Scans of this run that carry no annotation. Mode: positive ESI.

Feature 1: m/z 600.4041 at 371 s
m/z	relative abundance
169.0511	37
271.1333	34
290.1910	33
321.2484	33
357.0598	33
373.2402	37
482.5518	34
582.3979	100
582.4080	87
583.4037	46

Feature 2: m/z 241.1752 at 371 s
m/z	relative abundance
122.1124	56
128.0669	37
167.0874	38
169.0873	34
171.1038	100
172.1087	34
184.1042	34
193.9230	36
197.1208	58
217.0537	38

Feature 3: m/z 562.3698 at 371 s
m/z	relative abundance
104.1058	58
132.0993	89
143.0695	27
169.1054	31
278.2051	28
346.1692	32
359.1692	33
419.1456	31
505.2244	70
562.3708	100

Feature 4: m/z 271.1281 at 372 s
m/z	relative abundance
100.0379	51
101.9522	51
106.9603	44
111.0415	52
118.9202	71
136.9308	47
158.1920	100
183.1050	48
185.1116	44
189.0729	46

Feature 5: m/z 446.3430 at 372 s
m/z	relative abundance
144.1097	22
218.1362	29
226.0812	21
236.1463	100
237.1265	19
276.2040	21
303.0903	20
311.8153	19
383.0279	19
446.3453	35

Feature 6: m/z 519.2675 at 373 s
m/z	relative abundance
145.9963	21
147.1143	20
175.0903	21
184.0727	31
184.0925	20
201.9798	21
221.1138	21
236.1496	36
271.1272	100
370.1810	25

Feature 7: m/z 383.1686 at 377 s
m/z	relative abundance
139.0720	18
156.0347	32
164.9895	19
175.1191	21
202.0361	17
221.1254	17
269.2092	17
271.1292	100
272.1278	43
302.1482	23

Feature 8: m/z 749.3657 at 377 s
m/z	relative abundance
237.1459	27
265.1618	32
294.0517	29
333.1947	29
408.7948	38
423.3127	27
462.2592	29
550.8430	31
569.3742	26
749.3741	100

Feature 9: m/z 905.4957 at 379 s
m/z	relative abundance
353.2637	36
417.2407	34
429.0858	48
506.2187	36
639.7396	33
673.0831	42
775.9819	33
785.9442	48
813.2634	33
905.5032	100

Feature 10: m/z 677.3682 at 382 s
m/z	relative abundance
172.0798	9
211.0553	9
247.2377	9
284.0795	8
306.2102	9
311.7205	9
337.1075	11
347.0938	9
499.2132	8
677.3715	100

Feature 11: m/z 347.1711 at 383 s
m/z	relative abundance
101.9664	45
147.0304	45
170.0936	38
173.0343	38
200.0470	41
229.1596	41
237.0581	58
273.0773	57
317.8976	40
347.1759	100

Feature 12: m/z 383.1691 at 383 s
m/z	relative abundance
147.0312	27
156.0374	19
201.0081	24
271.1305	100
272.1253	24
293.0530	26
302.1419	33
381.1302	38
381.1702	26
381.2560	28

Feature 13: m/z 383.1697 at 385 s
m/z	relative abundance
135.0574	26
135.1152	29
221.1183	51
255.0395	29
271.1310	100
272.1292	29
293.0518	40
302.1483	46
367.1953	36
383.1644	37

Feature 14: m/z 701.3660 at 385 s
m/z	relative abundance
121.1095	26
163.0574	27
206.9892	31
380.2982	27
384.0609	29
423.1453	27
437.2059	33
469.2875	25
559.3740	26
701.3705	100

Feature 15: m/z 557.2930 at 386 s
m/z	relative abundance
104.1057	39
127.1504	22
132.1009	42
137.1354	23
197.1156	22
239.2348	83
257.2504	34
313.2756	100
314.2717	28
486.0307	25

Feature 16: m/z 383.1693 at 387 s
m/z	relative abundance
91.0402	23
139.1121	23
178.0924	26
221.1149	25
237.0695	26
271.1288	100
272.1424	37
302.1462	96
331.3687	27
383.1738	23

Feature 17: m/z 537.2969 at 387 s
m/z	relative abundance
104.1074	36
132.0989	36
233.0904	45
286.3282	28
289.1511	81
291.1852	35
317.1308	36
423.2026	30
523.2392	30
537.3007	100

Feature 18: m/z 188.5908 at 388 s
m/z	relative abundance
116.9659	46
119.0872	79
138.0689	44
147.0740	100
156.0755	83
165.0838	49
166.0906	47
168.0782	76
169.0977	50
181.9833	43

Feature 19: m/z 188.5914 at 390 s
m/z	relative abundance
117.0704	66
118.9872	48
119.1458	57
129.0146	46
129.9614	60
130.0771	61
139.0601	62
145.1003	100
147.0730	60
165.0225	48

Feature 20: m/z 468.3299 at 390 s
m/z	relative abundance
58.0210	29
104.1072	100
147.0247	26
180.1351	28
184.0728	41
236.1455	27
271.1277	49
304.2029	27
365.2668	32
381.2581	99

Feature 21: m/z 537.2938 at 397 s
m/z	relative abundance
104.1041	13
139.0787	13
233.0901	44
243.2842	14
271.1275	75
273.1340	14
286.3070	16
289.1519	100
325.1015	13
420.2336	15

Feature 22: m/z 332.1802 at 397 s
m/z	relative abundance
95.0856	45
108.0868	44
121.0981	100
134.0985	45
138.0876	45
154.9432	50
177.0257	64
178.0439	48
210.0235	53
233.0877	93

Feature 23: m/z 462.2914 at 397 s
m/z	relative abundance
145.9968	8
232.1451	5
236.1439	4
339.2838	14
401.2383	16
402.2460	6
419.2516	100
420.2514	25
421.2573	9
435.2161	7

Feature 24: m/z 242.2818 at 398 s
m/z	relative abundance
109.0681	35
118.9188	100
129.9934	40
131.0850	36
140.9255	40
145.1005	32
146.1044	38
163.1132	37
183.0887	37
200.9456	32

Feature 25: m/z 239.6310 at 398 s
m/z	relative abundance
102.9272	27
107.0508	27
118.9199	44
136.9290	100
154.9392	36
157.0642	27
172.9616	32
182.1446	27
192.9535	53
219.0967	27

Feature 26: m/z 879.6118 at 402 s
m/z	relative abundance
181.1228	12
231.2068	12
313.2828	15
371.1738	13
397.2691	18
422.3072	22
440.3118	100
441.3174	30
460.2764	13
702.4047	13

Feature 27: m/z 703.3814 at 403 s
m/z	relative abundance
104.1107	14
291.1547	14
311.1971	16
369.3698	14
419.2542	20
439.6774	15
484.8160	14
504.3387	15
542.3188	14
703.3904	100

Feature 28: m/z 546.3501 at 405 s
m/z	relative abundance
104.1051	30
146.9821	23
184.0734	100
236.1471	28
441.2912	33
457.2957	43
459.2983	22
477.7852	20
485.1963	21
485.2743	21

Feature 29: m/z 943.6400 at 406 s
m/z	relative abundance
104.1070	15
443.7767	12
445.2771	15
462.2881	28
482.3543	21
504.3409	100
505.3427	48
506.3110	17
506.3502	21
507.2821	14

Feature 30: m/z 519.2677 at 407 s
m/z	relative abundance
104.1050	29
184.0730	40
236.1494	41
271.1302	100
272.1287	13
273.1478	22
339.2855	14
504.3744	13
516.3962	13
517.3050	11

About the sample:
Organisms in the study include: Acropora, Porites
Mass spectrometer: maXis
Preparation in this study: Tissue discs extracted in 70% methanol/30% water; Bruker maXis qTOF, water-acetonitrile gradient with 0.1% formic acid, 0.5 ml/min, positive mode data-dependent MS/MS.
Extract: 70% methanol
Method: maXis qTOF positive mode
Material: coral or algae tissue disc
Transect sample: C
Setting: Flint island
Data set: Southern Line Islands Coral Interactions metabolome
